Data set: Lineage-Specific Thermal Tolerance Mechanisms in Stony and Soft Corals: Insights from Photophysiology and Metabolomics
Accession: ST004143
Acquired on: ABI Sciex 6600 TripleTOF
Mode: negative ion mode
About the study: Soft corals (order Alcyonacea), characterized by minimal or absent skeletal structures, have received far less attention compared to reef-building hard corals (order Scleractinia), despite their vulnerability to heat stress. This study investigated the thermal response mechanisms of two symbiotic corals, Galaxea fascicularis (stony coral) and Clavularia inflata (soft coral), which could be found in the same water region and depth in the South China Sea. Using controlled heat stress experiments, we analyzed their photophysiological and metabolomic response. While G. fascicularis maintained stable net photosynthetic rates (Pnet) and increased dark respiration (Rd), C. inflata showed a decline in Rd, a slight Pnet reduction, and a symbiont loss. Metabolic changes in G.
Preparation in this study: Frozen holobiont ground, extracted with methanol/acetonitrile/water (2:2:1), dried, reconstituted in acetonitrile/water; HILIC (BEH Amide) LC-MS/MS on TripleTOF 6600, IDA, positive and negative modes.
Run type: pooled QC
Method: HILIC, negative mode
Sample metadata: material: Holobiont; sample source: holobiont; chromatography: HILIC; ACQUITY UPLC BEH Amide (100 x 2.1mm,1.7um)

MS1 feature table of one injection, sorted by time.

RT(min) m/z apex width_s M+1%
6.66 208.022 3.9e3 3 -
6.66 154.062 3.5e3 10 -
6.68 404.103 9.5e3 7 -
6.68 515.221 6.7e3 4 22
6.68 421.153 3.9e3 4 17
6.68 457.275 2.4e3 5 -
6.68 671.371 2.4e3 5 57
6.69 632.215 6.9e3 5 25
6.69 529.236 2.9e3 4 -
6.71 172.957 6.7e3 25 -
6.71 154.947 6.0e3 25 -
6.71 258.038 2.8e3 6 -
6.75 501.205 8.1e3 4 19
6.77 293.081 2.9e3 6 -
6.80 265.147 2.5e4 29 16
6.81 272.883 4.9e3 7 -
6.81 236.992 3.6e3 36 -
6.82 456.802 3.5e3 4 -
6.83 174.937 3.9e4 4 -
6.83 216.908 1.9e4 4 -
6.83 259.839 1.6e4 3 -
6.83 196.924 1.5e4 3 -
6.83 236.883 1.1e4 3 -
6.83 178.950 8.2e3 4 11
6.83 434.813 7.1e3 4 -
6.83 232.875 6.4e3 4 -
6.83 254.894 6.3e3 2 -
6.83 450.789 6.1e3 4 -
6.83 336.857 5.6e3 4 -
6.83 156.926 4.9e3 4 -
6.83 570.735 4.6e3 2 -
6.83 179.882 4.5e3 3 -
6.83 136.939 4.3e3 5 -
6.83 176.933 4.2e3 4 -
6.83 196.886 4.1e3 4 -
6.83 96.659 3.5e3 4 -
6.83 238.882 3.5e3 2 -
6.83 292.895 2.7e3 3 -
6.83 548.747 2.5e3 2 -
6.83 195.928 2.5e3 2 -
6.85 98.956 4.0e4 4 -
6.85 314.865 2.0e4 3 -
6.85 330.842 1.4e4 3 -
6.85 97.960 6.5e3 4 -
6.85 118.942 6.5e3 4 -
6.85 152.917 3.4e3 4 -
6.85 176.917 2.5e3 2 -
6.88 252.914 1.3e4 4 -
6.89 606.073 2.0e4 4 18
6.89 495.085 1.3e4 2 -
6.89 372.071 3.8e3 2 -
6.89 593.053 3.7e3 3 -
6.89 487.190 3.1e3 4 -
6.90 867.458 2.4e3 3 -
6.91 358.838 4.1e3 6 -
6.92 260.872 3.2e4 3 -
6.92 478.789 2.2e4 3 -
6.92 274.104 2.0e4 7 12
6.92 342.865 1.2e4 3 -
6.92 420.842 9.2e3 3 -
6.92 158.925 7.7e3 3 -
6.92 500.769 7.6e3 3 -
6.92 276.841 6.7e3 3 -
6.92 320.882 6.2e3 3 11
6.92 294.849 5.7e3 3 -
6.92 78.959 4.0e3 4 -
6.92 278.871 3.9e3 4 -
6.92 238.139 3.9e3 3 -
6.92 522.746 3.7e3 3 -
6.92 740.665 2.5e3 3 -
6.92 538.719 2.4e3 3 -
6.92 282.855 2.3e3 5 -
6.92 220.881 2.2e3 3 -
6.92 256.093 2.2e3 6 -
6.92 300.853 2.1e3 3 -
6.94 855.376 2.4e3 2 34
6.94 316.890 2.1e3 3 -
6.95 272.883 4.4e3 14 23
6.95 251.078 2.5e3 15 13
6.97 415.145 1.8e4 4 15
6.97 478.141 1.3e4 4 14
6.97 333.059 1.0e4 3 9
6.97 475.166 4.0e3 4 -
6.97 445.130 2.8e3 4 -
6.99 473.172 2.9e3 4 20
7.00 558.324 3.0e3 5 23
7.03 607.183 3.1e3 5 -
7.06 629.264 2.3e3 6 22
7.09 536.137 4.1e3 3 -
7.09 565.047 3.4e3 3 14
7.10 396.053 7.2e3 4 -
7.12 300.049 8.8e3 9 13
7.13 566.157 1.7e4 3 15
7.13 503.161 1.3e4 4 20
7.13 563.181 6.0e3 4 27
7.13 615.248 2.5e3 7 27
7.14 487.099 3.2e3 4 12
7.18 870.507 6.0e3 4 43
7.19 445.052 4.7e3 4 -
7.19 870.501 3.3e3 6 79
7.21 232.130 2.3e3 8 -
7.29 659.252 6.9e3 3 -
7.31 341.108 5.1e3 7 14
7.31 141.016 3.5e3 114 -
7.31 404.103 2.7e3 4 20
7.35 566.156 2.3e4 6 21
7.35 769.315 2.3e3 5 -
7.36 275.088 3.0e3 5 -
7.36 563.181 2.1e3 5 -
7.37 503.160 8.2e3 6 17
7.43 831.386 2.9e3 3 35
7.47 699.306 3.7e3 3 30
7.81 635.203 2.4e3 6 26
7.87 537.138 1.5e4 6 28
7.87 553.111 5.2e3 6 23
7.87 559.119 3.8e3 5 24
7.92 257.078 6.2e3 6 -
7.97 238.892 1.6e4 6 -
7.97 340.835 7.0e3 3 -
7.97 400.848 5.8e3 3 14
8.00 558.615 3.2e3 3 -
8.00 1118.237 2.5e3 3 -
8.04 577.197 3.2e3 3 22
8.04 725.236 2.6e3 4 -
8.06 665.215 4.6e3 5 31
8.07 174.992 1.1e4 171 -
8.07 159.014 7.5e3 170 -
8.07 132.982 3.0e3 165 -
8.09 644.206 2.7e4 3 29
8.09 321.599 4.8e3 3 -
8.09 666.184 3.3e3 3 -
8.19 797.256 4.5e3 3 29
8.25 398.824 1.1e4 3 -
8.30 191.019 2.2e3 34 -
8.32 632.197 8.6e3 3 54
8.32 662.208 2.8e3 2 50
8.39 959.311 2.4e3 3 37
8.67 338.893 3.2e3 45 -
8.94 439.111 2.3e3 85 -
9.07 218.006 3.0e3 170 -
9.09 236.992 5.2e3 111 27
9.20 174.953 2.8e3 52 -
9.40 267.146 2.9e3 92 -
9.49 217.003 3.0e4 220 -
9.62 78.959 6.9e3 91 -
9.68 337.903 1.3e4 25 -
9.68 339.903 6.4e3 10 -
9.68 195.905 4.4e3 131 -
9.70 174.954 3.2e3 25 -
9.70 173.957 2.9e3 12 -
9.70 196.904 2.2e3 118 12
9.71 194.906 2.5e4 137 -
9.72 172.957 2.9e4 12 -
9.72 154.947 2.8e4 13 -
9.72 313.930 3.1e3 9 -
9.72 156.944 2.4e3 72 -
9.72 176.895 2.4e3 126 -
9.72 234.921 2.3e3 9 -
9.73 232.924 1.5e4 11 -
9.73 310.902 3.4e3 9 -
9.74 155.947 3.0e3 11 -
9.75 292.891 1.0e4 10 -
9.75 136.936 8.4e3 12 -
9.75 166.983 4.1e3 68 -
9.75 286.912 2.5e3 11 -
9.79 208.934 2.8e3 11 -
9.80 196.994 2.9e3 13 -
9.80 274.881 2.4e3 22 -
9.80 257.928 2.2e3 7 -
9.91 396.864 4.2e3 19 -
9.92 336.898 1.7e4 23 -
9.93 358.880 4.6e3 19 -
9.94 338.896 4.2e3 19 -
9.97 335.901 3.5e3 20 -
9.98 257.926 4.1e3 8 -
9.99 300.969 3.6e3 5 -
10.02 440.872 3.9e3 24 -
10.02 272.883 9.5e3 57 -
10.03 300.967 3.6e3 21 15
10.09 560.873 3.4e3 31 -
10.28 350.127 2.2e3 3 -
10.29 258.921 1.8e4 50 -
10.31 380.905 4.0e3 31 -
10.31 300.968 2.8e3 7 -
10.37 249.728 1.0e4 4 -
10.37 300.969 2.9e3 12 -
10.37 249.672 2.2e3 5 -
10.38 257.925 4.9e3 35 -
10.38 343.898 3.7e3 29 18
10.38 440.871 2.9e3 14 -
10.38 318.887 2.5e3 9 -
10.38 260.919 2.2e3 19 -
10.39 339.927 1.4e4 54 22
10.39 249.757 4.7e3 7 -
10.40 338.930 3.6e3 22 -
10.40 259.921 3.2e3 44 -
10.40 357.937 3.0e3 9 -
10.40 198.954 2.2e3 26 -
10.42 341.926 2.5e3 9 -
10.46 280.903 2.7e3 9 -
10.54 249.758 4.4e3 7 -
10.59 60.993 1.4e4 56 -
10.61 267.146 3.2e3 11 -
10.72 188.939 2.6e3 23 -
10.83 249.758 3.1e3 9 -
10.83 249.726 2.2e3 6 -
11.02 267.146 4.8e3 21 -
11.09 249.759 2.6e3 11 -
11.18 249.759 2.7e3 7 -
11.40 281.248 2.6e3 14 -
11.56 281.248 2.7e3 11 19
11.81 239.062 2.4e3 43 -
